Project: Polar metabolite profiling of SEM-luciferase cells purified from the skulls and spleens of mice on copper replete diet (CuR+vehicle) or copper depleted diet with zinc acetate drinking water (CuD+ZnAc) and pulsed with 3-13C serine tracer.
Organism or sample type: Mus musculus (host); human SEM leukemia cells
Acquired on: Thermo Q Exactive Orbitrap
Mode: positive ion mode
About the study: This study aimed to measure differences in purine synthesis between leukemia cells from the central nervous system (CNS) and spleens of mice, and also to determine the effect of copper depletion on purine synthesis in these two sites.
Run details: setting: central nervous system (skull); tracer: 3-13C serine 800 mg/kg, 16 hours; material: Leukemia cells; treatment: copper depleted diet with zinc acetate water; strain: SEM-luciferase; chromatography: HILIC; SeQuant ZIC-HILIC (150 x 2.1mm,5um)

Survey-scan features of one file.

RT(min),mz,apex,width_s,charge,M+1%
9.40,174.075,2.0e5,8,-,-
9.40,461.332,1.8e5,10,-,-
9.40,186.148,1.8e5,7,-,-
9.40,129.018,1.6e5,7,-,-
9.41,269.092,1.2e6,247,-,-
9.41,791.123,1.1e6,13,-,-
9.41,175.071,9.7e5,18,-,-
9.41,844.407,4.3e5,15,1,54
9.41,426.966,3.5e5,9,-,-
9.41,274.084,3.3e5,11,-,-
9.41,116.143,3.0e5,10,-,-
9.41,396.373,2.4e5,9,-,-
9.41,150.026,2.1e5,13,-,-
9.41,170.057,1.8e5,11,-,-
9.43,255.058,1.3e6,10,-,-
9.43,114.091,1.3e6,32,-,-
9.43,239.027,8.3e5,10,-,-
9.43,591.003,7.0e5,8,-,-
9.43,126.054,7.0e5,14,-,-
9.43,365.086,6.1e5,19,-,-
9.43,722.476,6.1e5,181,-,-
9.43,572.034,6.0e5,10,-,-
9.43,262.096,4.9e5,15,-,-
9.43,965.075,4.1e5,21,-,-
9.43,627.086,3.9e5,9,-,-
9.43,365.050,3.6e5,15,-,-
9.43,141.018,2.8e5,19,-,-
9.43,174.039,2.8e5,16,-,-
9.43,263.068,2.7e5,13,-,-
9.43,138.091,2.4e5,9,-,-
9.43,145.068,2.2e5,7,-,-
9.45,771.058,1.1e6,8,-,-
9.45,456.051,7.4e5,9,-,-
9.45,131.033,6.0e5,26,-,-
9.45,300.073,5.6e5,10,-,-
9.45,620.403,4.3e5,45,-,-
9.45,353.045,3.5e5,9,-,-
9.45,185.989,3.1e5,7,-,-
9.45,401.050,2.9e5,7,-,-
9.45,281.130,2.9e5,83,-,-
9.45,202.107,2.9e5,14,-,-
9.45,342.087,2.8e5,10,-,-
9.45,120.080,2.3e5,18,-,-
9.45,350.310,2.3e5,11,-,-
9.45,211.069,2.3e5,22,-,-
9.45,117.102,1.9e5,8,-,-
9.45,158.080,1.7e5,9,-,-
9.47,480.060,6.7e5,10,-,-
9.47,410.352,5.4e5,50,-,-
9.47,912.081,3.8e5,8,-,-
9.47,347.058,3.8e5,7,-,-
9.47,776.051,3.8e5,11,-,-
9.47,400.232,3.5e5,29,-,-
9.47,83.233,3.5e5,8,-,-
9.47,205.080,3.3e5,25,-,-
9.47,83.232,3.0e5,8,-,-
9.47,416.049,3.0e5,7,-,-
9.47,426.346,2.2e5,7,-,-
9.47,292.093,2.1e5,9,-,-
9.47,192.069,1.6e5,11,-,-
9.49,545.994,1.4e6,11,-,-
9.49,245.036,1.2e6,14,-,-
9.49,721.473,1.1e6,181,-,-
9.49,484.113,9.1e5,11,-,-
9.49,607.046,4.5e5,10,-,-
9.49,150.112,2.2e5,15,-,-
9.49,237.192,2.1e5,11,-,-
9.49,104.078,1.8e5,34,-,-
9.51,851.064,1.5e6,10,1,24
9.51,756.141,1.0e6,9,1,40
9.51,112.039,7.4e5,29,-,-
9.51,386.041,5.4e5,13,-,-
9.51,484.077,5.1e5,25,-,-
9.51,458.281,3.5e5,132,-,-
9.51,133.079,1.6e5,8,-,-
9.53,165.087,6.9e5,19,-,-
9.53,342.996,6.3e5,17,-,-
9.53,897.164,4.8e5,8,-,-
9.53,646.054,4.4e5,14,-,-
9.53,527.046,3.7e5,14,-,-
9.53,204.121,2.3e5,24,-,-
9.53,193.158,2.2e5,11,-,-
9.55,120.966,1.2e6,32,-,-
9.55,371.017,7.7e5,22,-,-
9.55,142.018,7.5e5,22,-,-
9.55,798.082,6.5e5,8,-,-
9.55,778.567,5.6e5,7,-,-
9.55,653.040,4.1e5,14,-,-
9.55,80.973,3.5e5,16,-,-
9.55,647.530,3.1e5,8,-,-
9.55,898.079,2.8e5,14,-,-
9.55,748.068,2.7e5,7,-,-
9.55,992.090,2.4e5,7,-,-
9.57,220.000,9.3e5,18,-,-
9.57,532.086,6.9e5,17,-,-
9.57,868.594,6.8e5,9,-,-
9.57,142.071,5.9e5,16,-,-
9.57,549.045,4.0e5,14,-,-
9.57,165.011,3.5e5,29,-,-
9.57,489.060,2.4e5,9,-,-
9.57,397.143,2.2e5,17,-,-
9.57,752.484,2.2e5,25,-,-
9.57,140.070,1.9e5,23,-,-
9.59,347.151,8.5e5,13,-,-
9.59,512.022,6.8e5,18,-,-
9.59,939.107,5.9e5,9,-,-
9.59,928.596,5.2e5,8,-,-
9.59,988.619,4.9e5,6,2,89
9.59,912.136,3.8e5,22,-,-
9.59,105.104,3.6e5,48,-,-
9.59,401.118,3.5e5,16,-,-
9.59,679.555,3.0e5,11,-,-
9.59,91.714,2.2e5,19,-,-
9.61,576.040,1.5e6,9,-,-
9.61,787.572,1.5e6,10,-,-
9.61,143.023,1.2e6,15,-,-
9.61,880.599,7.4e5,11,2,59
9.61,78.455,7.2e5,10,-,-
9.61,757.057,6.7e5,17,1,34
9.61,465.992,5.4e5,15,-,-
9.61,104.102,4.0e5,10,-,-
9.61,70.120,3.5e5,11,-,-
9.61,779.068,3.2e5,11,-,-
9.61,718.042,3.1e5,8,-,-
9.61,97.028,3.0e5,11,-,-
9.61,94.122,2.9e5,10,-,-
9.61,697.068,2.6e5,7,-,-
9.61,425.156,2.5e5,14,-,-
9.61,750.567,2.3e5,10,-,-
9.61,227.180,2.3e5,19,-,-
9.62,913.102,1.6e6,9,1,46
9.62,918.106,1.2e6,7,-,-
9.62,728.051,1.2e6,11,-,-
9.62,950.611,1.1e6,8,-,-
9.62,739.574,7.5e5,7,2,45
9.62,951.112,5.9e5,7,-,-
9.62,717.562,5.4e5,8,-,-
9.62,78.454,5.3e5,10,-,-
9.62,157.079,4.3e5,16,-,-
9.62,420.309,4.1e5,64,-,-
9.62,576.542,3.9e5,6,-,-
9.62,70.760,3.6e5,14,-,-
9.62,94.124,3.6e5,8,-,-
9.62,708.455,2.3e5,34,-,-
9.62,86.289,2.3e5,6,-,-
9.62,70.119,2.2e5,11,-,-
9.62,86.288,2.1e5,5,-,-
9.64,284.033,1.0e6,16,-,-
9.64,858.084,6.7e5,9,-,-
9.64,353.098,5.3e5,14,-,-
9.64,788.071,4.4e5,10,-,-
9.64,869.073,4.4e5,11,-,-
9.64,407.085,3.8e5,14,-,-
9.64,138.042,2.1e5,10,-,-
9.64,461.995,1.7e5,8,-,-
9.66,896.082,6.1e5,6,-,-
9.66,439.144,4.9e5,11,-,-
9.66,142.072,4.9e5,14,-,-
9.66,232.136,4.1e5,13,-,-
9.66,141.982,3.4e5,15,-,-
9.66,929.094,3.0e5,10,-,-
9.68,755.059,1.0e6,7,-,-
9.68,825.569,8.9e5,9,-,-
9.68,708.075,8.2e5,11,-,-
9.68,270.140,5.2e5,18,-,-
9.68,858.581,2.7e5,8,-,-
9.68,142.039,2.0e5,9,-,-
9.70,945.073,1.3e6,6,-,-
9.70,684.548,8.8e5,6,-,-
9.70,826.030,3.1e5,5,-,-
9.70,874.559,3.0e5,7,-,-
9.70,374.042,2.2e5,8,-,-
9.70,234.104,1.9e5,8,-,-
9.70,129.065,1.7e5,44,-,-
9.72,491.978,4.8e5,14,-,-
9.72,444.306,4.1e5,115,-,-
9.72,733.536,3.8e5,5,-,-
9.72,210.074,3.5e5,15,-,-
9.72,941.885,3.1e5,25,-,-
9.72,461.332,2.5e5,115,-,-
9.72,695.539,2.4e5,7,-,-
9.72,506.058,2.4e5,13,-,-
9.72,214.069,2.2e5,33,-,-
9.72,362.079,2.0e5,8,-,-
9.72,401.039,1.9e5,6,-,-
9.72,144.138,1.7e5,48,-,-
9.74,902.029,9.3e5,7,-,-
9.74,685.009,4.9e5,9,-,-
9.74,632.993,2.8e5,13,-,-
9.74,297.073,2.6e5,18,-,-
9.74,204.132,2.2e5,15,-,-
9.74,143.032,2.2e5,7,-,-
9.76,761.005,9.1e5,7,-,-
9.76,103.131,6.1e5,145,-,-
9.76,326.995,3.5e5,33,-,-
9.76,320.987,3.2e5,19,-,-
9.76,858.985,3.0e5,6,-,-
9.76,159.157,2.9e5,103,-,-
9.76,156.065,2.7e5,93,-,-
9.76,106.111,2.2e5,25,-,-
9.76,134.117,2.2e5,34,-,-
9.76,529.994,1.3e5,7,-,-
9.78,112.050,1.5e6,6,-,-
9.78,221.074,1.4e6,13,1,13
9.78,104.110,4.5e5,47,-,-
9.78,522.008,4.3e5,9,-,-
9.78,543.989,4.3e5,10,-,-
9.78,402.982,3.4e5,10,-,-
9.78,358.081,2.9e5,23,-,-
9.78,161.992,2.9e5,28,-,-
9.78,403.096,2.8e5,22,-,-
9.78,248.071,2.7e5,39,-,-
9.78,354.320,2.7e5,159,-,-
9.78,782.987,2.5e5,6,-,-
9.78,419.092,1.8e5,29,-,-
9.78,334.076,1.4e5,9,-,-
9.80,205.033,1.5e6,34,-,-
9.80,235.088,1.4e6,25,-,-
9.80,175.071,7.7e5,32,-,-
9.80,179.981,7.0e5,30,-,-
9.80,545.953,5.0e5,14,-,-
9.80,422.956,4.3e5,14,-,-
9.80,844.407,3.5e5,18,-,-
9.80,641.967,2.6e5,8,-,-
9.80,104.111,2.3e5,14,-,-
9.80,174.075,2.2e5,35,-,-
9.80,71.939,1.9e5,26,-,-
9.80,533.354,1.6e5,23,-,-
9.80,128.034,1.6e5,40,-,-
9.80,269.203,1.5e5,26,-,-
9.82,146.081,7.0e5,41,-,-
9.82,160.060,4.8e5,32,-,-
9.82,104.103,4.6e5,20,-,-
9.82,747.083,4.2e5,8,-,-
9.82,278.089,3.2e5,18,-,-
9.82,230.061,2.6e5,30,-,-
9.82,255.058,2.6e5,9,-,-
9.82,314.063,2.2e5,11,-,-
9.82,475.066,2.1e5,17,-,-
9.82,71.938,1.6e5,25,-,-
9.84,606.063,9.3e5,11,1,26
9.84,253.098,8.4e5,131,1,22
9.84,299.958,3.6e5,18,-,-
9.84,156.080,1.4e5,17,-,-
9.85,708.222,2.0e5,17,-,-
9.85,443.917,1.9e5,8,-,-
9.85,507.032,1.6e5,11,-,-
9.85,211.069,1.6e5,23,-,-
9.85,220.115,1.5e5,15,-,-
9.85,130.086,1.5e5,43,-,-
9.85,284.070,1.4e5,13,-,-
9.85,195.076,1.3e5,13,-,-
9.87,185.989,4.0e5,38,-,-
9.87,502.915,3.8e5,13,-,-
9.87,158.044,2.3e5,32,-,-
9.87,158.080,2.1e5,122,-,-
9.87,232.077,1.9e5,34,-,-
9.87,205.189,1.8e5,114,-,-
9.87,245.060,1.4e5,13,-,-
9.87,88.039,1.2e5,22,-,-
9.89,379.917,3.0e5,11,-,-
9.89,845.411,2.1e5,17,-,-
9.89,758.099,1.8e5,8,-,-
9.89,142.072,1.8e5,13,-,-
9.89,172.060,1.2e5,10,-,-
9.91,248.081,8.5e5,15,-,-
9.91,319.147,5.8e5,12,-,-
9.91,617.078,5.4e5,12,-,-
9.91,402.034,3.5e5,13,-,-
9.91,307.054,3.3e5,36,-,-
9.91,498.045,2.9e5,10,-,-
9.91,487.030,2.2e5,8,-,-
9.91,283.957,2.1e5,25,-,-
9.91,140.070,1.9e5,90,-,-
9.91,184.096,1.6e5,12,-,-
9.91,184.047,1.3e5,13,-,-
9.93,290.136,3.6e5,14,-,-
9.93,173.020,2.4e5,28,-,-
9.93,466.067,2.3e5,26,-,-
9.93,257.047,1.3e5,9,-,-
9.95,357.039,9.9e5,13,-,-
9.95,98.984,4.3e5,15,-,-
9.95,243.020,2.1e5,22,-,-
9.95,261.029,2.0e5,16,-,-
9.95,424.066,1.8e5,7,-,-
9.95,217.079,1.7e5,39,-,-
9.95,449.311,1.4e5,8,-,-
9.95,170.081,1.2e5,17,-,-
9.95,283.010,1.2e5,9,-,-
9.97,305.097,4.3e5,13,-,-
9.97,156.101,1.3e5,8,-,-
9.99,300.027,3.6e5,30,-,-
9.99,116.143,2.5e5,102,-,-
9.99,297.123,1.9e5,82,-,-
9.99,256.169,1.5e5,36,-,-
9.99,258.655,1.4e5,14,-,-
9.99,170.057,1.2e5,13,-,-
10.01,263.080,9.2e5,29,-,-
10.01,272.080,2.4e5,33,-,-
10.01,765.002,1.7e5,7,-,-
10.01,665.431,1.4e5,56,-,-
10.01,115.050,1.3e5,38,-,-
10.03,142.947,3.9e5,31,-,-
10.03,304.150,2.0e5,38,-,-
10.03,752.483,1.8e5,46,-,-
10.03,184.086,1.8e5,45,-,-
10.03,96.044,1.6e5,31,-,-
10.03,465.154,1.5e5,14,-,-
10.03,181.060,1.5e5,32,-,-
10.03,146.117,1.2e5,10,-,-
10.03,291.073,1.2e5,7,-,-
10.05,623.981,6.7e5,13,1,22
10.05,276.146,5.7e5,14,-,-
10.05,216.083,2.6e5,15,-,-
10.05,577.380,1.4e5,29,-,-
10.05,155.081,1.4e5,33,-,-
10.05,172.188,1.2e5,14,-,-
10.07,262.132,3.6e5,22,-,-
10.07,500.997,3.4e5,14,-,-
10.07,200.031,2.5e5,18,-,-
10.07,386.074,1.6e5,16,-,-
10.07,308.079,1.4e5,8,-,-
10.07,102.091,1.4e5,48,-,-
10.07,198.036,1.4e5,15,-,-
10.08,233.145,9.4e5,13,-,-
10.08,277.046,2.0e5,15,-,-
10.08,333.031,1.9e5,86,-,-
10.08,247.160,1.7e5,38,-,-
10.08,491.060,1.6e5,39,-,-
10.08,320.007,1.4e5,12,-,-
10.10,729.072,6.4e5,13,1,21
10.10,245.051,3.9e5,16,-,-
10.10,518.223,2.8e5,93,-,-
10.10,309.029,2.8e5,36,-,-
10.10,134.026,2.0e5,12,-,-
10.10,144.101,1.7e5,14,-,-
10.10,184.004,1.7e5,12,-,-
10.10,156.149,1.6e5,47,-,-
10.10,364.077,1.4e5,10,-,-
10.10,185.164,1.2e5,8,-,-
10.12,457.278,1.2e6,369,-,-
10.12,504.950,2.7e5,16,-,-
10.12,470.024,2.4e5,13,-,-
10.12,437.067,2.4e5,38,-,-
10.12,382.045,2.3e5,14,-,-
10.12,472.100,1.6e5,15,-,-
10.12,442.338,1.5e5,205,-,-
10.12,200.127,1.2e5,45,-,-
10.14,393.083,2.8e5,20,-,-
10.14,347.042,2.6e5,26,-,-
10.14,389.112,2.3e5,17,-,-
10.14,630.099,2.2e5,8,-,-
10.14,174.039,2.1e5,39,-,-
10.14,484.994,1.7e5,10,-,-
10.14,157.079,1.7e5,33,-,-
10.14,227.052,1.5e5,16,-,-
10.16,342.087,1.1e6,30,-,-
10.16,893.100,6.8e5,10,1,29
10.16,504.935,1.7e5,10,-,-
10.16,184.056,1.3e5,13,-,-
10.16,184.096,1.2e5,18,-,-
10.18,361.998,1.3e5,10,-,-
10.20,367.075,9.2e5,39,-,-
10.20,868.109,4.6e5,13,1,37
10.20,631.116,4.5e5,13,1,28
10.20,610.035,3.2e5,14,-,-
10.20,150.026,2.2e5,41,-,-
10.20,313.132,1.8e5,35,-,-
10.20,396.177,1.5e5,45,-,-
10.20,370.116,1.5e5,14,-,-
10.20,142.086,1.5e5,23,-,-
10.20,189.195,1.4e5,21,-,-
10.20,112.075,1.3e5,31,-,-
10.20,124.015,1.2e5,9,-,-
10.20,160.180,1.2e5,15,-,-
10.20,158.117,1.2e5,15,-,-
10.22,388.011,5.3e5,14,-,-
10.22,315.068,4.1e5,16,-,-
10.22,171.004,3.1e5,12,-,-
10.22,219.002,3.1e5,12,-,-
10.22,184.027,2.7e5,12,-,-
10.22,343.090,1.4e5,22,-,-
10.22,390.125,1.3e5,16,-,-
10.22,188.127,1.3e5,8,-,-
10.22,216.193,1.2e5,13,-,-
10.24,205.080,4.6e5,13,-,-
10.24,196.060,1.8e5,69,-,-
10.24,136.075,1.2e5,8,-,-
10.28,89.115,3.1e5,101,-,-
10.28,278.078,2.6e5,43,-,-
10.28,451.141,1.8e5,16,-,-
10.28,506.225,1.4e5,17,-,-
10.30,210.059,3.4e5,13,-,-
10.30,443.279,1.4e5,13,-,-
10.30,207.016,1.3e5,10,-,-
10.30,324.203,1.3e5,14,-,-
10.31,313.018,2.0e5,9,-,-
10.31,368.297,1.3e5,20,-,-
10.31,199.143,1.2e5,25,-,-
10.33,309.035,1.5e5,11,-,-
